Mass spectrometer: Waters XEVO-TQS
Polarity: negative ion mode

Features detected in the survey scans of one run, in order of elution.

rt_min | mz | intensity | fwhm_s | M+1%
9.11 | 167.018 | 1.2e6 | 34 | -
9.11 | 155.238 | 9.3e5 | 29 | -
9.11 | 154.662 | 7.2e5 | 32 | -
9.11 | 136.737 | 6.1e5 | 18 | -
9.11 | 220.856 | 5.3e5 | 34 | -
9.15 | 173.036 | 2.4e6 | 21 | -
9.15 | 166.506 | 1.6e6 | 13 | -
9.15 | 232.763 | 1.1e6 | 13 | -
9.15 | 336.787 | 8.9e5 | 37 | -
9.15 | 336.723 | 8.8e5 | 13 | -
9.15 | 65.866 | 8.4e5 | 18 | -
9.15 | 233.148 | 8.3e5 | 42 | -
9.15 | 200.755 | 7.7e5 | 26 | -
9.15 | 254.913 | 7.0e5 | 21 | -
9.15 | 258.562 | 6.8e5 | 18 | -
9.15 | 60.103 | 5.4e5 | 45 | -
9.15 | 178.733 | 5.1e5 | 16 | -
9.20 | 216.823 | 1.6e6 | 13 | -
9.20 | 216.439 | 1.2e6 | 21 | -
9.20 | 190.768 | 5.8e5 | 29 | -
9.24 | 172.907 | 2.5e6 | 21 | -
9.24 | 166.634 | 1.4e6 | 53 | -
9.24 | 256.641 | 9.0e5 | 29 | -
9.24 | 61.832 | 6.6e5 | 16 | -
9.24 | 220.664 | 5.7e5 | 13 | -
9.28 | 117.275 | 2.2e6 | 26 | -
9.28 | 94.739 | 2.1e6 | 13 | -
9.28 | 195.122 | 1.4e6 | 26 | -
9.28 | 191.089 | 8.0e5 | 32 | -
9.28 | 164.009 | 6.9e5 | 21 | -
9.28 | 221.049 | 6.9e5 | 34 | -
9.28 | 164.841 | 6.7e5 | 42 | -
9.33 | 216.887 | 1.9e6 | 16 | -
9.33 | 196.722 | 1.6e6 | 13 | -
9.33 | 336.467 | 8.2e5 | 63 | -
9.33 | 164.905 | 7.5e5 | 24 | -
9.33 | 190.576 | 6.5e5 | 24 | -
9.37 | 95.252 | 2.4e6 | 11 | -
9.37 | 116.955 | 2.4e6 | 24 | -
9.42 | 117.019 | 3.2e6 | 13 | -
9.42 | 117.083 | 3.0e6 | 21 | -
9.42 | 116.891 | 2.5e6 | 16 | -
9.42 | 117.211 | 2.2e6 | 13 | -
9.42 | 117.147 | 2.0e6 | 11 | -
9.42 | 216.951 | 1.8e6 | 16 | -
9.42 | 141.282 | 1.4e6 | 16 | -
9.42 | 175.276 | 9.7e5 | 18 | -
9.42 | 220.792 | 4.7e5 | 29 | -
9.46 | 168.938 | 1.5e6 | 13 | -
9.46 | 232.571 | 1.1e6 | 11 | -
9.46 | 167.146 | 8.6e5 | 37 | -
9.46 | 165.097 | 6.2e5 | 32 | -
9.46 | 256.961 | 5.7e5 | 18 | -
9.46 | 296.650 | 5.4e5 | 26 | -
9.46 | 292.746 | 4.1e5 | 24 | -
9.50 | 116.699 | 1.7e6 | 53 | -
9.50 | 155.046 | 1.4e6 | 13 | -
9.50 | 165.161 | 1.0e6 | 24 | -
9.50 | 110.873 | 7.3e5 | 24 | -
9.55 | 94.739 | 3.3e6 | 11 | -
9.55 | 167.082 | 1.8e6 | 34 | -
9.55 | 292.618 | 4.6e5 | 18 | -
9.59 | 196.850 | 8.9e5 | 24 | -
9.59 | 149.221 | 7.4e5 | 21 | -
9.59 | 196.786 | 6.4e5 | 26 | -
9.59 | 96.788 | 6.3e5 | 47 | -
9.59 | 133.024 | 5.6e5 | 26 | -
9.64 | 195.186 | 2.0e6 | 18 | -
9.64 | 140.770 | 1.9e6 | 13 | -
9.64 | 194.545 | 9.3e5 | 47 | -
9.64 | 165.225 | 8.6e5 | 21 | -
9.64 | 195.250 | 7.0e5 | 45 | -
9.64 | 225.338 | 6.6e5 | 21 | -
9.64 | 156.903 | 5.9e5 | 18 | -
9.64 | 314.958 | 5.7e5 | 18 | -
9.68 | 94.931 | 1.8e6 | 18 | -
9.68 | 174.956 | 1.1e6 | 16 | -
9.68 | 336.787 | 1.1e6 | 26 | -
9.68 | 197.106 | 1.0e6 | 21 | -
9.68 | 97.108 | 7.7e5 | 37 | -
9.68 | 190.704 | 6.0e5 | 21 | -
9.68 | 221.049 | 5.2e5 | 34 | -
9.72 | 167.210 | 1.1e6 | 26 | -
9.72 | 165.033 | 5.9e5 | 42 | -
9.77 | 116.570 | 2.1e6 | 13 | -
9.77 | 174.892 | 1.8e6 | 13 | -
9.77 | 164.777 | 1.2e6 | 16 | -
9.77 | 164.841 | 6.8e5 | 32 | -
9.77 | 194.481 | 6.0e5 | 50 | -
9.81 | 173.036 | 3.0e6 | 26 | -
9.81 | 94.611 | 2.8e6 | 11 | -
9.81 | 172.459 | 1.6e6 | 16 | -
9.81 | 154.726 | 1.4e6 | 26 | -
9.81 | 217.272 | 9.1e5 | 21 | -
9.81 | 155.238 | 7.6e5 | 40 | -
9.81 | 58.439 | 7.2e5 | 32 | -
9.81 | 336.915 | 7.0e5 | 21 | -
9.81 | 154.598 | 5.2e5 | 24 | -
9.85 | 116.827 | 2.4e6 | 16 | -
9.85 | 216.887 | 2.3e6 | 11 | -
9.85 | 172.523 | 1.7e6 | 13 | -
9.85 | 232.956 | 1.7e6 | 16 | -
9.85 | 155.110 | 1.6e6 | 16 | -
9.85 | 172.395 | 1.1e6 | 18 | -
9.85 | 194.802 | 8.3e5 | 45 | -
9.85 | 157.031 | 7.2e5 | 50 | -
9.90 | 194.866 | 1.3e6 | 16 | -
9.90 | 141.090 | 1.2e6 | 63 | -
9.90 | 118.875 | 1.2e6 | 13 | -
9.90 | 140.578 | 1.1e6 | 18 | -
9.90 | 166.570 | 9.5e5 | 21 | -
9.90 | 190.832 | 8.2e5 | 26 | -
9.90 | 94.419 | 7.2e5 | 34 | -
9.90 | 258.626 | 6.2e5 | 26 | -
9.90 | 82.895 | 5.8e5 | 29 | -
9.90 | 450.598 | 5.4e5 | 24 | -
9.94 | 173.228 | 1.9e6 | 74 | -
9.94 | 140.962 | 1.7e6 | 11 | -
9.94 | 196.914 | 1.3e6 | 24 | -
9.94 | 191.089 | 9.3e5 | 32 | -
9.94 | 190.768 | 9.2e5 | 40 | -
9.94 | 116.442 | 7.6e5 | 37 | -
9.99 | 116.763 | 1.6e6 | 34 | -
9.99 | 166.954 | 1.5e6 | 13 | -
9.99 | 194.994 | 1.5e6 | 16 | -
9.99 | 195.058 | 1.2e6 | 40 | -
9.99 | 233.020 | 1.1e6 | 16 | -
9.99 | 194.738 | 9.1e5 | 21 | -
9.99 | 163.881 | 8.9e5 | 24 | -
9.99 | 62.216 | 7.4e5 | 18 | -
9.99 | 148.964 | 5.7e5 | 24 | -
10.03 | 95.188 | 2.5e6 | 16 | -
10.03 | 232.828 | 1.9e6 | 29 | -
10.03 | 232.892 | 1.4e6 | 32 | -
10.03 | 196.786 | 1.3e6 | 16 | -
10.03 | 194.609 | 1.2e6 | 16 | -
10.03 | 154.406 | 9.0e5 | 24 | -
10.03 | 119.003 | 8.0e5 | 26 | -
10.03 | 210.998 | 5.4e5 | 24 | -
10.03 | 99.093 | 4.9e5 | 24 | -
10.03 | 166.378 | 4.4e5 | 26 | -
10.03 | 139.105 | 4.3e5 | 18 | -
10.07 | 217.079 | 1.5e6 | 21 | -
10.07 | 166.826 | 1.5e6 | 34 | -
10.07 | 95.316 | 1.1e6 | 18 | -
10.07 | 232.507 | 9.4e5 | 21 | -
10.07 | 158.631 | 8.3e5 | 21 | -
10.07 | 156.711 | 7.4e5 | 24 | -
10.07 | 257.218 | 5.4e5 | 26 | -
10.07 | 174.508 | 4.9e5 | 29 | -
10.12 | 95.124 | 2.4e6 | 18 | -
10.12 | 175.148 | 1.4e6 | 42 | -
10.12 | 233.148 | 9.7e5 | 24 | -
10.12 | 259.010 | 7.9e5 | 26 | -
10.12 | 255.425 | 6.9e5 | 18 | -
10.12 | 185.135 | 6.7e5 | 34 | -
10.16 | 172.587 | 3.0e6 | 13 | -
10.16 | 172.715 | 2.1e6 | 34 | -
10.16 | 174.828 | 1.4e6 | 29 | -
10.16 | 194.417 | 1.2e6 | 16 | -
10.16 | 173.612 | 7.6e5 | 53 | -
10.16 | 196.850 | 7.3e5 | 18 | -
10.16 | 336.659 | 7.2e5 | 37 | -
10.16 | 197.234 | 7.2e5 | 37 | -
10.16 | 208.885 | 5.6e5 | 18 | -
10.16 | 336.723 | 4.9e5 | 18 | -
10.21 | 216.439 | 1.5e6 | 24 | -
10.21 | 197.106 | 9.1e5 | 16 | -
10.21 | 179.181 | 8.5e5 | 16 | -
10.21 | 118.555 | 7.5e5 | 34 | -
10.25 | 232.763 | 1.3e6 | 37 | -
10.25 | 174.700 | 1.2e6 | 24 | -
10.25 | 336.979 | 1.1e6 | 21 | -
10.29 | 190.896 | 1.3e6 | 13 | -
10.29 | 232.635 | 1.3e6 | 21 | -
10.29 | 140.642 | 1.1e6 | 24 | -
10.29 | 174.956 | 9.3e5 | 8 | -
10.29 | 191.153 | 7.0e5 | 26 | -
10.29 | 217.336 | 6.1e5 | 21 | -
10.29 | 194.545 | 4.6e5 | 18 | -
10.34 | 336.915 | 1.2e6 | 11 | -
10.34 | 154.534 | 8.9e5 | 32 | -
10.38 | 94.547 | 1.8e6 | 26 | -
10.38 | 154.982 | 1.2e6 | 34 | -
10.38 | 118.811 | 8.5e5 | 16 | -
10.38 | 95.764 | 6.2e5 | 18 | -
10.43 | 117.147 | 3.3e6 | 11 | -
10.43 | 197.042 | 1.3e6 | 42 | -
10.43 | 82.959 | 8.4e5 | 24 | -
10.43 | 336.339 | 7.6e5 | 32 | -
10.43 | 158.823 | 6.9e5 | 16 | -
10.43 | 304.908 | 6.6e5 | 58 | -
10.43 | 83.087 | 6.4e5 | 34 | -
10.43 | 190.704 | 6.2e5 | 21 | -
10.43 | 83.151 | 6.1e5 | 24 | -
10.43 | 62.024 | 4.8e5 | 47 | -
10.47 | 173.164 | 2.6e6 | 26 | -
10.47 | 211.062 | 1.6e6 | 18 | -
10.47 | 154.662 | 1.5e6 | 16 | -
10.47 | 154.918 | 1.5e6 | 18 | -
10.47 | 209.077 | 1.3e6 | 40 | -
10.47 | 159.015 | 7.8e5 | 13 | -
10.47 | 136.737 | 5.1e5 | 26 | -
10.47 | 122.780 | 4.4e5 | 29 | -
10.47 | 304.716 | 3.0e5 | 13 | -
10.51 | 172.779 | 2.6e6 | 29 | -
10.51 | 117.019 | 2.4e6 | 16 | -
10.51 | 217.272 | 1.0e6 | 24 | -
10.51 | 141.282 | 9.9e5 | 63 | -
10.51 | 156.903 | 8.5e5 | 29 | -
10.51 | 174.636 | 7.2e5 | 37 | -
10.51 | 168.106 | 4.0e5 | 16 | -
10.56 | 172.523 | 2.3e6 | 16 | -
10.56 | 232.892 | 1.2e6 | 13 | -
10.56 | 175.212 | 9.2e5 | 29 | -
10.56 | 164.777 | 6.2e5 | 18 | -
10.60 | 217.144 | 1.6e6 | 16 | -
10.60 | 196.978 | 1.2e6 | 21 | -
10.60 | 97.812 | 9.9e5 | 21 | -
10.60 | 304.524 | 7.5e5 | 18 | -
10.60 | 119.900 | 5.6e5 | 18 | -
10.60 | 95.828 | 5.2e5 | 18 | -
10.60 | 267.012 | 5.0e5 | 18 | -
10.65 | 172.715 | 3.1e6 | 16 | -
10.65 | 94.931 | 2.8e6 | 21 | -
10.65 | 95.059 | 2.8e6 | 13 | -
10.65 | 172.587 | 2.6e6 | 16 | -
10.65 | 172.651 | 2.4e6 | 50 | -
10.65 | 173.100 | 2.1e6 | 32 | -
10.65 | 94.483 | 1.7e6 | 21 | -
10.65 | 220.920 | 9.3e5 | 29 | -
10.65 | 234.684 | 6.0e5 | 16 | -
10.69 | 140.770 | 1.3e6 | 11 | -
10.69 | 336.851 | 9.8e5 | 11 | -
10.69 | 173.996 | 9.8e5 | 13 | -
10.69 | 216.503 | 6.6e5 | 21 | -
10.69 | 283.208 | 5.2e5 | 32 | -
10.73 | 141.154 | 1.5e6 | 24 | -
10.73 | 140.578 | 1.1e6 | 42 | -
10.73 | 216.631 | 9.8e5 | 18 | -
10.73 | 140.450 | 8.6e5 | 16 | -
10.73 | 255.297 | 4.5e5 | 18 | -
10.78 | 194.930 | 1.6e6 | 47 | -
10.78 | 140.706 | 1.4e6 | 16 | -
10.78 | 118.747 | 1.3e6 | 24 | -
10.78 | 221.177 | 1.2e6 | 16 | -
10.78 | 174.892 | 1.1e6 | 32 | -
10.78 | 208.821 | 1.1e6 | 42 | -
10.78 | 254.721 | 8.7e5 | 32 | -
10.78 | 166.506 | 6.1e5 | 40 | -
10.78 | 120.924 | 3.5e5 | 21 | -
10.82 | 58.503 | 3.3e6 | 29 | -
10.82 | 116.699 | 2.0e6 | 11 | -
10.82 | 141.026 | 1.2e6 | 16 | -
10.82 | 156.647 | 8.7e5 | 45 | -
10.82 | 217.336 | 8.5e5 | 21 | -
10.82 | 98.709 | 6.4e5 | 18 | -
10.82 | 208.629 | 5.5e5 | 61 | -
10.82 | 336.019 | 5.1e5 | 11 | -
10.82 | 132.896 | 3.7e5 | 26 | -
10.87 | 116.634 | 1.9e6 | 18 | -
10.87 | 166.890 | 1.7e6 | 21 | -
10.87 | 116.570 | 1.6e6 | 13 | -
10.87 | 172.395 | 1.3e6 | 26 | -
10.87 | 245.119 | 1.1e6 | 32 | -
10.87 | 119.195 | 8.5e5 | 16 | -
10.87 | 96.916 | 7.2e5 | 37 | -
10.87 | 336.787 | 6.5e5 | 34 | -
10.87 | 179.053 | 5.1e5 | 50 | -
10.91 | 59.335 | 2.2e6 | 11 | -
10.91 | 116.955 | 1.6e6 | 16 | -
10.91 | 95.252 | 1.5e6 | 18 | -
10.91 | 118.875 | 1.1e6 | 76 | -
10.91 | 105.879 | 7.4e5 | 16 | -
10.91 | 137.761 | 5.9e5 | 21 | -
10.91 | 197.810 | 4.7e5 | 24 | -
10.91 | 255.425 | 4.7e5 | 21 | -
10.95 | 172.587 | 2.3e6 | 34 | -
10.95 | 154.982 | 1.7e6 | 8 | -
10.95 | 232.956 | 1.3e6 | 45 | -
10.95 | 95.316 | 1.3e6 | 16 | -
10.95 | 259.074 | 1.2e6 | 18 | -
10.95 | 194.609 | 1.2e6 | 21 | -
10.95 | 232.763 | 9.2e5 | 13 | -
10.95 | 337.043 | 8.5e5 | 55 | -
10.95 | 197.170 | 8.3e5 | 21 | -
11.00 | 172.843 | 2.9e6 | 55 | -
11.00 | 167.146 | 1.2e6 | 26 | -
11.00 | 61.896 | 1.1e6 | 18 | -
11.00 | 119.003 | 8.4e5 | 13 | -
11.00 | 105.751 | 5.1e5 | 18 | -
11.04 | 166.698 | 1.3e6 | 21 | -
11.04 | 166.570 | 1.1e6 | 13 | -
11.04 | 141.218 | 1.0e6 | 21 | -
11.04 | 273.029 | 7.2e5 | 13 | -
11.04 | 196.530 | 7.0e5 | 26 | -
11.04 | 176.492 | 4.2e5 | 24 | -
11.08 | 233.020 | 1.7e6 | 13 | -
11.08 | 186.927 | 1.0e6 | 11 | -
11.08 | 258.690 | 6.2e5 | 29 | -
11.08 | 255.041 | 5.8e5 | 16 | -
11.13 | 232.892 | 1.5e6 | 32 | -
11.13 | 220.984 | 1.1e6 | 21 | -
11.13 | 116.506 | 1.1e6 | 45 | -
11.13 | 190.832 | 9.0e5 | 40 | -
11.13 | 232.571 | 6.0e5 | 42 | -
11.13 | 67.914 | 5.5e5 | 29 | -
11.17 | 172.907 | 3.4e6 | 11 | -
11.17 | 194.674 | 1.3e6 | 45 | -
11.17 | 240.701 | 7.4e5 | 34 | -
11.17 | 118.555 | 7.1e5 | 21 | -
11.17 | 60.039 | 4.6e5 | 21 | -
11.22 | 172.715 | 3.5e6 | 13 | -
11.22 | 172.971 | 2.8e6 | 40 | -
11.22 | 94.867 | 2.3e6 | 24 | -
11.22 | 255.105 | 9.1e5 | 29 | -
11.22 | 82.831 | 7.2e5 | 34 | -
11.22 | 286.984 | 3.9e5 | 26 | -
11.22 | 304.588 | 3.5e5 | 26 | -
11.26 | 233.148 | 1.4e6 | 32 | -
11.26 | 179.181 | 9.8e5 | 21 | -
11.26 | 194.545 | 9.5e5 | 18 | -
11.26 | 191.153 | 8.7e5 | 32 | -
11.26 | 293.002 | 7.6e5 | 18 | -
11.26 | 156.967 | 6.6e5 | 21 | -
11.26 | 200.883 | 6.5e5 | 24 | -
11.26 | 191.025 | 5.9e5 | 29 | -
11.26 | 221.241 | 5.1e5 | 21 | -
11.30 | 117.147 | 3.0e6 | 18 | -
11.30 | 195.122 | 1.4e6 | 16 | -
11.30 | 196.850 | 8.5e5 | 40 | -
11.30 | 336.851 | 5.0e5 | 21 | -
11.30 | 287.048 | 4.8e5 | 18 | -
11.30 | 190.961 | 4.6e5 | 34 | -
11.35 | 95.059 | 2.1e6 | 50 | -
11.35 | 117.083 | 2.1e6 | 50 | -
11.35 | 116.827 | 1.9e6 | 24 | -
11.35 | 196.594 | 1.1e6 | 11 | -
11.35 | 175.148 | 9.9e5 | 63 | -
11.35 | 118.619 | 8.8e5 | 40 | -
11.35 | 223.033 | 8.0e5 | 16 | -
11.35 | 337.107 | 7.5e5 | 21 | -
11.35 | 116.442 | 6.9e5 | 21 | -
11.35 | 209.141 | 6.6e5 | 29 | -
11.35 | 283.143 | 5.0e5 | 18 | -
11.39 | 117.211 | 2.0e6 | 26 | -
11.39 | 96.852 | 2.0e6 | 16 | -
11.39 | 216.631 | 1.8e6 | 11 | -
11.39 | 95.124 | 1.5e6 | 26 | -
11.39 | 119.195 | 1.5e6 | 18 | -
11.39 | 175.020 | 1.0e6 | 21 | -
11.39 | 155.238 | 1.0e6 | 37 | -
11.39 | 118.939 | 7.7e5 | 42 | -
11.39 | 336.915 | 6.2e5 | 16 | -
11.39 | 197.298 | 4.4e5 | 11 | -
11.44 | 173.100 | 2.8e6 | 26 | -
11.44 | 172.459 | 2.4e6 | 11 | -
11.44 | 118.747 | 1.5e6 | 11 | -
11.44 | 173.292 | 1.4e6 | 13 | -
11.44 | 241.150 | 1.0e6 | 18 | -
11.44 | 194.738 | 9.9e5 | 40 | -
11.44 | 119.067 | 9.6e5 | 71 | -
11.44 | 216.439 | 9.3e5 | 8 | -
11.44 | 232.443 | 8.1e5 | 34 | -
11.44 | 256.641 | 7.8e5 | 18 | -
11.44 | 173.804 | 5.4e5 | 16 | -
11.44 | 286.472 | 5.0e5 | 21 | -
11.44 | 292.810 | 4.8e5 | 21 | -
11.48 | 233.276 | 1.3e6 | 13 | -
11.48 | 194.481 | 7.3e5 | 21 | -
11.48 | 293.066 | 6.9e5 | 32 | -
11.52 | 167.210 | 1.8e6 | 26 | -
11.52 | 167.082 | 1.7e6 | 40 | -
11.52 | 105.943 | 1.3e6 | 26 | -
11.52 | 174.828 | 1.0e6 | 21 | -
11.52 | 336.467 | 9.7e5 | 18 | -
11.52 | 336.979 | 7.3e5 | 47 | -
11.52 | 117.339 | 7.3e5 | 29 | -
11.52 | 282.823 | 5.6e5 | 16 | -
11.52 | 254.785 | 4.5e5 | 29 | -
11.52 | 174.380 | 3.3e5 | 24 | -
11.57 | 175.212 | 1.3e6 | 13 | -
11.57 | 197.042 | 1.3e6 | 13 | -
11.57 | 174.700 | 1.2e6 | 13 | -
11.57 | 140.898 | 9.3e5 | 18 | -
11.57 | 118.683 | 8.9e5 | 18 | -
11.57 | 165.033 | 7.0e5 | 47 | -
11.57 | 336.595 | 6.5e5 | 34 | -
11.57 | 151.717 | 6.0e5 | 18 | -
11.57 | 203.124 | 4.9e5 | 32 | -
11.57 | 242.750 | 4.9e5 | 24 | -
11.61 | 117.147 | 2.1e6 | 26 | -
11.61 | 217.144 | 1.9e6 | 21 | -
11.61 | 194.930 | 1.5e6 | 32 | -
11.61 | 217.015 | 1.3e6 | 13 | -
11.61 | 196.530 | 6.5e5 | 37 | -
11.61 | 167.914 | 5.9e5 | 34 | -
11.61 | 292.554 | 4.7e5 | 26 | -
11.66 | 58.439 | 1.2e6 | 26 | -
11.66 | 133.024 | 7.0e5 | 32 | -
